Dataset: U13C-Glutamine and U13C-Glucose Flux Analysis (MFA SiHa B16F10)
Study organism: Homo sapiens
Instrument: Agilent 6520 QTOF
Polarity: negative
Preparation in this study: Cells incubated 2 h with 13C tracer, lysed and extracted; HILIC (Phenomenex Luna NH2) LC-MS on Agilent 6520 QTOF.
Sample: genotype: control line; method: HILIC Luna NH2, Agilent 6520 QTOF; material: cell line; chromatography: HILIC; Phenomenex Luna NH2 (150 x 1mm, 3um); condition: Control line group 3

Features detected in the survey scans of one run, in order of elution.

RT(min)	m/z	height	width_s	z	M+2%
5.23	487.175	2.7e3	26	-	-
5.23	194.048	1.8e3	38	-	-
5.25	287.104	1.3e3	9	-	-
5.26	150.040	3.2e3	42	-	-
5.26	387.165	2.7e3	48	-	-
5.26	301.095	2.2e3	37	-	-
5.26	421.174	1.5e3	43	-	-
5.26	331.270	1.3e3	8	-	-
5.26	443.132	1.3e3	19	-	-
5.26	892.591	1.2e3	46	-	-
5.26	100.038	1.2e3	30	-	-
5.26	357.141	1.1e3	30	-	-
5.28	233.092	3.0e3	39	-	-
5.28	241.039	1.4e3	30	-	-
5.28	247.043	1.4e3	9	-	-
5.30	460.176	2.3e3	38	-	-
5.30	867.581	2.3e3	56	-	-
5.31	557.238	2.1e3	35	-	-
5.31	391.133	1.7e3	13	-	-
5.33	360.117	2.0e3	55	-	-
5.35	152.042	1.8e3	80	-	-
5.35	249.031	1.3e3	16	-	-
5.35	322.008	1.3e3	21	-	-
5.35	377.049	1.0e3	13	-	-
5.36	481.077	1.7e3	66	1	-
5.36	374.120	1.7e3	12	-	-
5.36	287.100	1.5e3	9	-	-
5.36	220.056	1.0e3	11	-	-
5.38	317.122	2.7e3	13	-	-
5.40	502.199	2.3e3	33	-	-
5.40	255.120	1.1e3	14	-	-
5.40	483.216	1.1e3	16	-	-
5.41	319.098	1.2e3	8	-	-
5.41	443.143	1.0e3	19	-	-
5.43	344.124	2.7e3	6	-	-
5.43	429.162	1.3e3	15	-	-
5.43	388.160	1.0e3	11	-	-
5.45	239.076	3.1e3	56	-	-
5.45	672.495	2.2e3	68	-	-
5.46	180.058	1.4e3	16	-	-
5.46	168.023	1.0e3	20	-	-
5.51	396.089	1.2e3	20	-	-
5.53	372.108	3.2e3	47	-	-
5.53	159.100	1.3e3	32	-	-
5.55	255.116	1.2e3	10	-	-
5.55	546.134	9.9e2	6	-	-
5.56	502.200	2.5e3	32	-	-
5.56	762.561	1.4e3	20	-	-
5.58	310.115	1.8e3	7	-	-
5.58	131.088	1.3e3	14	-	-
5.60	407.156	9.9e2	23	-	-
5.61	335.128	1.6e3	11	-	-
5.61	223.051	1.3e3	18	-	-
5.63	762.557	1.7e3	5	-	-
5.63	673.497	1.1e3	60	-	-
5.63	352.077	1.0e3	15	-	-
5.65	386.108	1.0e3	7	-	-
5.66	843.593	1.8e3	80	-	-
5.68	180.061	1.0e3	20	-	-
5.70	177.044	1.4e3	10	-	-
5.70	265.150	1.2e3	9	-	-
5.70	487.179	1.1e3	8	-	-
5.71	289.097	2.2e3	12	-	-
5.73	292.892	1.4e3	20	-	-
5.76	789.583	3.1e3	43	-	-
5.76	868.591	1.2e3	13	-	-
5.76	546.141	1.0e3	9	-	-
5.78	807.562	9.9e2	38	-	-
5.81	662.236	1.7e3	48	1	-
5.83	352.145	1.2e3	31	-	-
5.83	546.130	1.2e3	32	-	-
5.85	135.032	1.6e3	36	-	-
5.86	806.564	2.0e3	45	-	-
5.86	844.582	1.5e3	83	1	-
5.86	247.043	1.1e3	11	-	-
5.90	805.578	2.3e3	52	-	-
5.90	465.169	1.6e3	34	1	-
5.90	291.106	1.2e3	18	-	-
5.91	661.267	2.7e3	65	-	-
5.91	468.154	1.7e3	53	-	-
5.91	752.535	1.3e3	60	-	-
5.93	416.144	2.8e3	42	-	-
5.93	233.092	1.7e3	14	-	-
5.93	890.586	1.5e3	37	-	-
5.93	239.074	1.5e3	7	-	-
5.96	442.194	1.0e3	5	-	-
5.98	465.160	1.5e3	7	-	-
5.98	599.231	1.4e3	7	-	-
5.98	131.087	1.3e3	9	-	-
6.00	764.547	2.2e3	10	-	-
6.01	868.600	1.4e3	42	-	-
6.08	141.016	1.8e3	162	-	-
6.08	344.094	1.8e3	36	-	-
6.10	776.568	2.1e3	65	-	-
6.10	317.125	1.2e3	14	-	-
6.11	602.327	1.5e3	35	-	-
6.11	171.137	1.4e3	10	-	-
6.11	253.020	1.3e3	50	-	-
6.11	256.096	1.0e3	14	-	-
6.13	830.590	1.6e3	49	1	62
6.13	186.973	1.1e3	35	-	-
6.16	728.527	1.7e3	47	-	-
6.16	765.555	1.6e3	15	-	-
6.16	194.938	1.2e3	27	-	-
6.18	702.509	1.3e3	49	-	-
6.20	751.543	2.0e3	61	-	-
6.20	481.081	1.1e3	15	-	-
6.20	621.305	1.0e3	65	-	-
6.20	887.561	1.0e3	5	-	-
6.21	762.562	2.4e3	51	1	-
6.21	767.545	2.1e3	35	-	-
6.21	849.587	1.1e3	46	-	-
6.23	698.511	3.0e3	57	1	-
6.23	192.059	2.3e3	4	-	-
6.23	249.030	1.8e3	7	-	-
6.23	352.141	1.3e3	15	-	-
6.23	635.212	1.2e3	10	-	-
6.25	442.189	1.8e3	8	-	-
6.25	323.103	1.2e3	19	-	-
6.25	139.984	1.2e3	39	-	-
6.26	334.133	1.8e3	28	-	-
6.26	367.031	1.1e3	21	-	-
6.26	392.290	1.0e3	102	-	-
6.28	352.145	1.5e3	15	-	-
6.28	820.578	1.4e3	8	-	-
6.28	619.288	1.3e3	60	1	-
6.28	116.962	1.3e3	68	-	-
6.28	212.076	1.1e3	8	-	-
6.30	806.555	1.5e3	13	-	-
6.30	325.032	1.5e3	13	-	-
6.31	336.898	2.3e3	83	-	-
6.31	388.126	1.6e3	19	-	-
6.31	157.085	1.3e3	67	-	-
6.33	289.059	2.7e3	115	1	-
6.33	318.098	2.5e3	49	-	-
6.33	229.130	2.4e3	10	-	-
6.33	249.033	2.0e3	25	-	-
6.33	345.136	1.8e3	8	-	-
6.33	171.134	1.3e3	50	-	-
6.33	729.527	1.0e3	29	-	-
6.35	156.946	1.5e3	99	-	-
6.36	724.525	2.8e3	98	1	-
6.36	274.054	1.3e3	9	-	-
6.36	601.317	1.1e3	12	-	-
6.40	232.924	2.9e3	112	-	-
6.40	413.169	1.8e3	94	-	-
6.40	173.098	1.3e3	5	-	-
6.40	729.537	1.0e3	12	-	-
6.41	173.957	2.8e3	142	-	-
6.41	598.306	1.8e3	38	-	-
6.41	635.208	1.6e3	31	-	-
6.41	367.243	1.3e3	49	-	-
6.41	736.530	1.2e3	46	-	-
6.41	286.096	1.1e3	31	-	-
6.43	174.059	2.3e3	80	-	-
6.43	263.020	2.1e3	19	-	-
6.43	443.132	2.1e3	43	1	-
6.43	285.045	1.7e3	102	-	-
6.43	388.129	1.6e3	5	-	-
6.43	319.133	1.1e3	16	-	-
6.45	171.006	2.9e3	64	-	-
6.45	767.558	2.0e3	11	-	-
6.45	275.106	1.7e3	95	-	-
6.45	345.134	1.6e3	9	-	-
6.48	571.288	2.0e3	34	1	-
6.48	442.192	1.9e3	9	-	-
6.48	194.937	1.3e3	59	-	-
6.50	182.045	1.7e3	27	-	-
6.51	448.301	1.5e3	15	-	-
6.53	265.145	1.9e3	4	-	-
6.55	373.060	2.7e3	24	-	-
6.55	203.083	1.8e3	35	-	-
6.55	253.021	1.3e3	47	-	-
6.55	300.113	1.1e3	28	-	-
6.56	229.096	2.7e3	31	-	-
6.56	333.099	1.1e3	11	-	-
6.58	335.138	2.0e3	58	-	-
6.58	793.574	1.8e3	49	-	-
6.58	209.068	1.2e3	103	-	-
6.60	442.193	1.9e3	27	-	-
6.60	442.134	1.5e3	12	-	-
6.60	728.556	1.1e3	13	-	-
6.60	484.219	1.0e3	10	-	-
6.60	176.982	9.9e2	86	-	-
6.61	442.181	1.7e3	10	-	-
6.61	388.125	1.4e3	21	-	-
6.61	375.133	1.1e3	57	-	-
6.63	574.298	1.2e3	30	-	-
6.65	331.267	1.9e3	166	-	-
6.65	215.033	1.5e3	20	-	-
6.65	795.563	1.4e3	46	-	-
6.66	1041.040	1.2e3	137	1	-
6.68	832.515	2.2e3	23	-	-
6.70	174.955	2.5e3	138	-	-
6.70	318.095	1.9e3	9	-	-
6.70	848.617	1.2e3	38	-	-
6.70	334.139	1.1e3	48	-	-
6.75	599.501	2.5e3	46	-	-
6.76	794.554	2.3e3	59	-	-
6.76	833.522	1.2e3	24	-	-
6.78	576.488	1.2e3	31	-	-
6.80	407.158	1.3e3	17	-	-
6.80	131.076	1.2e3	7	-	-
6.81	352.073	2.3e3	35	-	-
6.81	300.112	1.3e3	12	-	-
6.83	292.890	2.3e3	76	-	-
6.83	388.131	1.0e3	12	-	-
6.85	847.613	2.4e3	47	-	-
6.86	291.105	1.5e3	7	-	-
6.86	854.561	1.4e3	50	1	-
6.86	359.115	9.9e2	24	-	-
6.88	212.079	1.5e3	34	-	-
6.88	318.106	1.3e3	10	-	-
6.88	117.060	1.3e3	8	-	-
6.88	171.136	1.3e3	9	-	-
6.88	758.567	1.1e3	23	-	-
6.90	389.307	1.6e3	116	-	-
6.90	345.118	1.5e3	11	-	-
6.90	352.145	1.1e3	15	-	-
6.90	600.507	1.1e3	28	-	-
6.93	809.517	2.8e3	36	-	-
6.93	235.180	2.4e3	67	-	-
6.93	822.582	2.0e3	67	-	-
6.93	807.502	2.0e3	27	-	-
6.93	171.004	1.7e3	12	-	-
6.96	360.123	1.0e3	5	-	-
6.98	158.080	1.1e3	9	-	-
6.98	538.511	1.1e3	35	-	-
7.00	782.496	1.6e3	23	1	-
7.00	272.100	1.6e3	68	-	-
7.00	186.973	1.3e3	71	-	-
7.00	601.234	1.0e3	44	-	-
7.00	388.125	1.0e3	6	-	-
7.01	173.092	1.6e3	15	-	-
7.01	120.039	1.4e3	34	-	-
7.01	582.510	1.2e3	27	-	-
7.05	177.041	2.3e3	107	-	-
7.05	292.891	2.2e3	41	-	-
7.05	93.034	2.1e3	56	-	-
7.05	171.136	1.6e3	37	-	-
7.05	203.076	1.3e3	10	-	-
7.06	318.098	1.0e3	13	-	-
7.08	537.507	3.2e3	39	-	-
7.08	534.221	2.9e3	34	-	-
7.08	366.149	2.7e3	38	1	-
7.08	437.168	2.3e3	35	-	-
7.08	155.946	2.1e3	114	-	-
7.08	247.044	1.7e3	6	-	-
7.11	479.173	1.5e3	48	1	-
7.11	359.117	1.3e3	54	-	-
7.13	296.001	1.5e3	33	-	-
7.13	202.104	1.2e3	22	-	-
7.15	393.144	1.1e3	22	-	-
7.16	599.232	3.2e3	66	1	-
7.16	227.203	1.6e3	10	-	-
7.16	280.026	1.3e3	39	-	-
7.18	718.528	1.5e3	44	1	-
7.20	208.070	2.6e3	217	-	-
7.20	291.101	1.5e3	30	-	-
7.20	598.531	1.3e3	38	-	-
7.21	399.095	2.5e3	31	-	-
7.21	448.304	2.5e3	35	-	-
7.21	74.025	1.9e3	24	-	-
7.23	407.156	1.9e3	67	-	-
7.23	466.175	1.4e3	59	-	-
7.23	174.103	1.3e3	12	-	-
7.23	276.057	1.2e3	18	-	-
7.23	759.509	1.2e3	23	-	-
7.25	744.547	2.3e3	72	-	-
7.25	837.546	2.2e3	52	1	16
7.25	784.512	1.9e3	21	-	-
7.25	157.086	1.5e3	60	-	-
7.25	272.101	1.4e3	41	-	-
7.26	449.309	1.1e3	41	-	-
7.26	209.066	9.9e2	8	-	-
7.28	758.505	2.5e3	28	1	-
7.30	218.022	2.8e3	39	1	-
7.30	940.647	1.9e3	45	-	-
7.30	173.095	1.4e3	9	-	-
7.30	785.516	1.1e3	36	-	-
7.31	811.530	2.6e3	46	-	-
7.31	433.075	1.3e3	26	-	-
7.33	393.138	1.0e3	10	-	-
7.35	117.056	2.8e3	24	-	-
7.35	262.069	2.3e3	58	-	-
7.35	286.100	1.5e3	97	-	-
7.35	620.437	1.4e3	33	-	-
7.36	435.072	1.4e3	20	-	-
7.38	846.596	2.0e3	84	-	-
7.38	345.097	1.4e3	6	-	-
7.38	745.549	1.3e3	71	-	-
7.40	486.081	1.0e3	15	-	-
7.41	276.052	1.3e3	11	-	-
7.41	212.077	1.2e3	25	-	-
7.41	389.036	1.1e3	29	-	-
7.43	732.482	3.0e3	37	1	-
7.43	792.559	1.6e3	57	-	-
7.45	158.081	2.1e3	23	-	-
7.45	80.916	1.4e3	30	-	-
7.46	289.055	2.3e3	13	-	-
7.48	487.080	2.5e3	16	-	-
7.48	316.115	1.6e3	24	-	-
7.48	78.919	1.4e3	30	-	-
7.53	485.080	2.2e3	29	-	-
7.53	121.029	1.5e3	45	-	-
7.53	179.052	1.5e3	12	-	-
7.55	884.587	1.8e3	44	-	-
7.55	381.109	1.6e3	39	-	-
7.55	435.076	1.1e3	8	-	-
7.56	177.037	1.9e3	19	-	-
7.58	120.039	1.5e3	43	-	-
7.61	885.582	1.0e3	49	-	-
7.65	152.002	2.4e3	42	-	-
7.66	845.609	2.8e3	88	-	-
7.66	291.097	1.0e3	12	-	-
7.66	251.022	1.0e3	13	-	-
7.68	134.059	2.8e3	41	-	-
7.68	909.600	2.0e3	46	-	-
7.68	867.560	1.3e3	39	-	-
7.68	401.946	1.3e3	24	-	-
7.70	147.064	2.7e3	39	-	-
7.70	155.947	1.1e3	14	-	-
7.73	331.266	1.4e3	38	-	-
7.73	328.064	1.3e3	31	-	-
7.75	848.549	2.7e3	30	-	-
7.75	558.986	1.3e3	30	-	-
7.76	164.066	1.6e3	18	-	-
7.76	212.077	1.0e3	27	-	-
7.78	798.528	1.8e3	29	1	-
7.78	164.069	1.5e3	31	-	-
7.78	910.602	1.1e3	43	-	-
7.80	849.548	1.7e3	27	-	-
7.80	325.031	1.4e3	12	-	-
7.80	838.556	1.0e3	33	-	-
7.81	772.513	2.1e3	25	1	-
7.81	543.013	1.3e3	33	-	-
7.81	354.033	1.3e3	18	-	-
7.83	646.045	1.1e3	24	-	-
7.85	372.154	1.4e3	28	-	-
7.85	725.522	1.0e3	19	-	-
7.86	465.168	1.5e3	24	-	-
7.86	353.140	1.0e3	7	-	-
7.88	177.038	1.6e3	21	-	-
7.88	79.957	1.5e3	41	-	-
7.90	537.006	2.3e3	35	-	-
7.90	746.502	2.1e3	31	-	-
7.90	276.054	1.4e3	24	-	-
7.90	771.063	1.2e3	23	-	-
7.90	434.125	1.2e3	32	-	-
7.90	374.037	1.2e3	32	-	-
7.91	749.079	2.0e3	27	1	37
7.91	500.052	1.2e3	34	-	-
7.91	155.946	1.1e3	34	-	-
7.93	203.051	2.4e3	39	-	-
7.93	179.053	2.3e3	41	-	-
7.93	825.546	1.9e3	43	-	-
7.93	624.065	1.8e3	30	-	-
7.93	274.049	1.1e3	16	-	-
7.93	374.033	1.1e3	30	-	-
7.93	523.027	1.1e3	15	-	-
7.93	372.151	1.0e3	32	-	-
7.95	419.957	1.8e3	54	-	-
7.96	273.000	1.6e3	42	-	-
7.96	234.078	1.3e3	10	-	-
7.98	850.558	2.8e3	38	1	-
7.98	501.048	2.3e3	28	-	-
7.98	272.004	1.4e3	42	-	-
7.98	272.097	1.3e3	19	-	-
8.00	747.508	1.1e3	35	-	-
8.01	120.039	1.5e3	23	-	-
8.01	417.998	1.4e3	49	-	-
8.03	202.050	1.3e3	14	-	-
8.03	196.027	9.9e2	49	-	-
8.05	824.544	2.6e3	44	-	-
8.06	288.973	1.3e3	38	-	-
8.06	433.972	1.2e3	48	-	-
8.08	265.145	2.4e3	97	-	-
8.08	401.949	1.1e3	17	-	-
8.11	1001.919	1.7e3	66	-	-
8.13	620.442	1.1e3	43	-	-
8.13	601.512	1.0e3	25	-	-
8.15	330.120	1.6e3	25	-	-
8.15	434.121	1.0e3	11	-	-
8.16	281.020	1.7e3	21	-	-
8.18	272.100	1.1e3	26	-	-
8.20	288.067	1.3e3	22	-	-
8.20	140.031	1.3e3	15	-	-
8.21	331.264	1.0e3	39	-	-
8.21	618.444	1.0e3	32	-	-
8.23	259.093	1.6e3	17	-	-
8.23	406.153	1.5e3	15	-	-
8.23	598.537	1.1e3	40	-	-
8.25	211.072	1.5e3	15	-	-
8.25	200.052	1.1e3	23	-	-
8.25	578.503	1.0e3	44	-	-
8.25	304.130	1.0e3	42	-	-
8.28	331.109	1.0e3	6	-	-
8.30	289.057	1.8e3	14	-	-
8.31	181.964	2.6e3	23	-	-
8.31	762.524	1.1e3	19	-	-
